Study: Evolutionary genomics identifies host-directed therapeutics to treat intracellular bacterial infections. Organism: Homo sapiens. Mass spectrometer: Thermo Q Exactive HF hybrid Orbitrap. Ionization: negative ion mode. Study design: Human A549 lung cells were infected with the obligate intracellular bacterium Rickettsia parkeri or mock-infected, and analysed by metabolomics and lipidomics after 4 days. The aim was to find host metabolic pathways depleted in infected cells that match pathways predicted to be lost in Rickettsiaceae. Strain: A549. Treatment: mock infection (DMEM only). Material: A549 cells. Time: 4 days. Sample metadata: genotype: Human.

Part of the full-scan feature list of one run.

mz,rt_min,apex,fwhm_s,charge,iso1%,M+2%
421.0056,9.14,1.1e6,6,1,11,-
246.9413,9.14,6.6e5,5,-,-,-
647.0650,9.14,2.8e5,3,1,19,-
83.7414,9.14,2.6e5,5,-,-,-
553.0484,9.14,2.0e5,4,-,-,-
391.0162,9.14,1.6e5,5,-,-,-
356.9393,9.14,1.5e5,5,-,-,-
670.0926,9.14,1.1e5,3,-,-,-
442.9875,9.14,1.1e5,5,-,-,-
148.9644,9.15,7.3e5,7,-,-,-
83.7398,9.15,3.4e5,5,-,-,-
166.9684,9.15,2.2e5,8,-,-,-
502.9404,9.15,1.6e5,3,-,-,-
316.9470,9.15,1.4e5,5,-,-,-
490.0484,9.15,1.3e5,6,-,-,-
205.0828,9.16,3.5e5,4,-,-,-
280.9678,9.16,2.5e5,5,-,-,-
362.9291,9.16,1.8e5,5,-,-,-
384.9109,9.16,1.8e5,4,-,-,-
452.1677,9.16,1.6e5,4,1,24,-
188.9569,9.16,1.4e5,5,-,-,-
454.9167,9.16,1.0e5,4,-,-,-
261.8975,9.17,3.0e5,6,-,-,-
307.9029,9.17,1.4e5,6,-,-,-
288.9769,9.17,1.2e5,5,-,-,-
132.8677,9.18,8.6e5,8,-,-,-
286.9338,9.18,2.4e5,5,-,-,-
352.9679,9.18,2.3e5,6,-,-,-
138.9847,9.18,1.8e5,10,-,-,-
225.0187,9.18,1.7e5,3,-,-,-
373.2094,9.18,1.5e5,3,-,-,-
272.1728,9.18,1.0e5,3,-,-,-
359.0025,9.18,1.0e5,6,-,-,-
476.0813,9.18,1.3e5,6,-,-,-
421.0662,9.18,1.3e5,3,-,-,-
161.0567,9.19,4.8e5,3,-,-,-
456.0662,9.19,2.0e5,3,-,-,-
321.9946,9.19,1.7e5,3,-,-,-
349.9657,9.19,1.2e5,3,-,-,-
300.0126,9.20,9.9e5,3,-,-,-
287.0496,9.20,4.8e5,2,-,-,-
251.9890,9.20,4.4e5,3,1,13,-
200.0176,9.20,2.3e5,3,-,-,-
427.0048,9.20,2.2e5,4,-,-,-
302.0283,9.20,1.1e5,3,-,-,-
230.0070,9.20,9.5e5,4,1,5,-
115.0036,9.20,5.0e5,3,-,-,-
362.0495,9.21,1.1e6,2,1,7,-
459.0312,9.21,6.3e5,2,-,-,-
259.0223,9.21,5.9e5,3,-,-,-
201.0169,9.21,3.4e5,2,-,-,-
384.0317,9.21,1.8e5,2,-,-,-
114.0196,9.21,1.7e5,3,-,-,-
550.0822,9.21,1.7e5,2,-,-,-
348.9705,9.21,1.4e5,2,-,-,-
399.0109,9.21,1.2e5,3,-,-,-
296.9993,9.21,1.2e5,3,-,-,-
138.9801,9.21,1.2e5,6,-,-,-
91.0203,9.22,2.6e5,4,-,-,-
211.0010,9.22,2.2e5,3,-,-,-
244.1665,9.22,2.0e5,2,-,-,-
202.0832,9.22,1.2e5,2,-,-,-
154.0274,9.23,5.4e5,3,-,-,-
315.0963,9.23,3.2e5,2,-,-,-
275.0884,9.23,2.7e5,3,-,-,-
413.0728,9.23,2.3e5,2,-,-,-
412.0782,9.23,2.3e5,2,-,-,-
510.0547,9.23,1.6e5,2,-,-,-
253.1306,9.23,1.3e5,2,-,-,-
411.1303,9.23,3.0e5,2,-,-,-
122.9851,9.23,2.4e5,2,-,-,-
608.0320,9.23,1.1e5,2,-,-,-
511.0500,9.23,1.1e5,2,-,-,-
424.9658,9.24,6.6e5,4,-,-,-
189.0516,9.24,3.7e5,3,-,-,-
463.1018,9.24,2.8e5,3,-,-,-
90.9879,9.24,2.6e5,4,-,-,-
561.0786,9.24,2.2e5,3,-,-,-
757.0327,9.24,1.7e5,2,-,-,-
659.0558,9.24,1.5e5,3,-,-,-
855.0093,9.24,1.4e5,3,-,-,-
252.0044,9.24,1.2e5,3,-,-,-
188.0675,9.24,1.2e5,3,-,-,-
264.9519,9.25,1.2e6,12,-,-,-
194.9997,9.25,3.6e5,2,-,-,-
218.0352,9.25,1.1e5,2,-,-,-
70.0105,9.25,1.0e5,2,-,-,-
445.0167,9.26,3.9e5,3,-,-,-
867.8969,9.26,2.4e5,5,-,-,-
80.9632,9.26,2.1e5,7,-,-,-
152.0021,9.26,1.9e5,5,-,-,-
97.2392,9.26,1.6e5,9,-,-,-
158.9252,9.27,7.5e5,5,-,-,-
671.9439,9.27,7.5e5,5,-,-,-
347.0398,9.27,5.9e5,4,1,17,-
362.9289,9.27,5.6e5,8,-,-,-
769.9215,9.27,4.7e5,5,-,-,-
392.9046,9.27,3.9e5,7,-,-,-
132.9462,9.27,2.4e5,9,-,-,-
164.9569,9.27,7.9e5,19,-,-,-
216.9283,9.27,7.8e5,11,-,-,-
314.9054,9.27,7.1e5,13,-,-,-
412.8823,9.27,6.5e5,14,-,-,-
178.9401,9.27,4.6e5,7,-,-,-
73.2313,9.27,3.7e5,10,-,-,-
418.0393,9.27,3.5e5,10,-,-,-
209.0237,9.27,2.8e5,3,-,-,-
261.0380,9.27,2.5e5,3,-,-,-
272.1727,9.27,2.1e5,2,-,-,-
825.3540,9.27,1.6e5,3,-,-,-
274.1046,9.27,1.5e5,2,-,-,-
198.9176,9.27,1.2e5,10,-,-,-
346.8427,9.27,1.1e5,4,-,-,-
233.0778,9.28,3.3e5,2,-,-,-
73.2326,9.28,3.0e5,9,-,-,-
364.9445,9.28,2.0e5,13,-,-,-
782.8081,9.28,1.5e5,6,-,-,-
78.9723,9.29,3.5e5,3,-,-,-
91.0059,9.29,1.5e5,8,-,-,-
359.0145,9.29,1.1e5,3,-,-,-
294.9275,9.30,9.9e5,7,-,-,-
194.9382,9.30,5.4e5,7,-,-,-
78.9458,9.30,3.7e5,6,-,-,-
195.9507,9.30,3.0e5,6,-,-,-
684.8315,9.30,3.0e5,7,-,-,-
266.9676,9.30,3.0e5,14,-,-,-
776.3644,9.30,2.1e5,5,-,-,-
97.7256,9.30,1.2e5,9,-,-,-
62.9638,9.30,1.1e5,10,-,-,-
586.8543,9.31,8.4e5,8,-,-,-
176.8914,9.31,3.5e5,6,-,-,-
282.9625,9.31,2.8e5,12,-,-,-
96.7009,9.31,1.9e5,6,-,-,-
490.8814,9.31,1.4e5,3,-,-,-
230.0152,9.31,1.0e5,3,-,-,-
260.0887,9.31,1.0e5,2,-,-,-
302.6964,9.31,1.3e5,3,-,-,-
176.9269,9.33,1.9e5,5,-,-,-
236.0776,9.33,2.4e5,2,-,-,-
292.8356,9.33,2.2e5,5,-,-,-
142.0508,9.33,1.3e5,8,-,-,-
406.0756,9.33,1.2e5,5,-,-,-
426.0225,9.34,1.6e5,7,-,-,-
706.8135,9.34,1.2e5,6,-,-,-
342.1434,9.35,1.9e5,3,-,-,-
244.1666,9.36,4.4e5,3,-,-,-
261.0727,9.37,2.9e5,4,-,-,-
253.0499,9.37,2.3e5,2,-,-,-
247.0935,9.38,1.1e6,2,1,7,-
307.1147,9.38,2.9e5,3,-,-,-
345.0705,9.38,2.6e5,3,-,-,-
219.0621,9.38,2.0e5,3,-,-,-
228.0021,9.38,1.1e5,10,-,-,-
405.0915,9.38,1.4e5,2,-,-,-
329.0214,9.40,6.6e5,11,1,13,-
233.0778,9.40,5.9e5,2,1,11,-
196.8945,9.40,4.1e5,19,-,-,-
510.8591,9.40,3.1e5,13,-,-,-
608.8366,9.40,1.8e5,12,-,-,-
331.0549,9.40,1.6e5,2,-,-,-
203.0672,9.40,1.2e5,2,-,-,-
275.0886,9.40,5.2e5,2,-,-,-
426.9982,9.40,2.4e5,7,-,-,-
270.1573,9.40,1.8e5,2,-,-,-
373.0652,9.40,1.4e5,2,-,-,-
252.0391,9.41,4.6e5,4,-,-,-
496.0031,9.41,2.3e5,5,-,-,-
300.0489,9.42,9.2e5,5,1,11,-
398.0259,9.42,5.3e5,5,1,10,-
191.0673,9.42,4.6e5,3,-,-,-
304.1149,9.42,4.0e5,3,-,-,-
249.1455,9.42,2.3e5,3,-,-,-
402.0915,9.42,1.3e5,2,-,-,-
289.0441,9.42,1.2e5,2,-,-,-
188.0675,9.43,1.1e5,3,-,-,-
134.8651,9.45,1.2e6,13,-,-,-
280.1037,9.45,1.0e6,2,1,9,-
378.0806,9.45,5.6e5,2,-,-,-
444.8196,9.45,1.9e5,7,-,-,-
590.1941,9.45,1.2e5,2,-,-,-
693.9261,9.45,1.1e5,6,-,-,-
542.7970,9.46,1.3e5,9,-,-,-
90.9883,9.47,2.8e5,14,-,-,-
91.0203,9.47,2.2e5,5,-,-,-
80.9749,9.47,1.3e5,40,-,-,-
271.0814,9.48,8.4e5,3,-,-,-
131.0825,9.48,5.5e5,3,-,-,-
179.1420,9.48,5.2e5,3,-,-,-
467.0352,9.48,4.6e5,3,-,-,-
278.1252,9.48,4.5e5,3,1,12,-
565.0121,9.48,3.0e5,3,-,-,-
369.0581,9.48,2.9e5,3,-,-,-
138.1264,9.48,2.8e5,3,-,-,-
474.0790,9.48,2.4e5,3,-,-,-
376.1022,9.48,1.8e5,3,-,-,-
572.0566,9.48,1.4e5,3,-,-,-
174.1014,9.48,1.1e5,2,-,-,-
171.0411,9.49,7.0e5,3,1,6,-
189.0516,9.49,5.1e5,3,-,-,-
287.0286,9.49,4.2e5,3,1,11,-
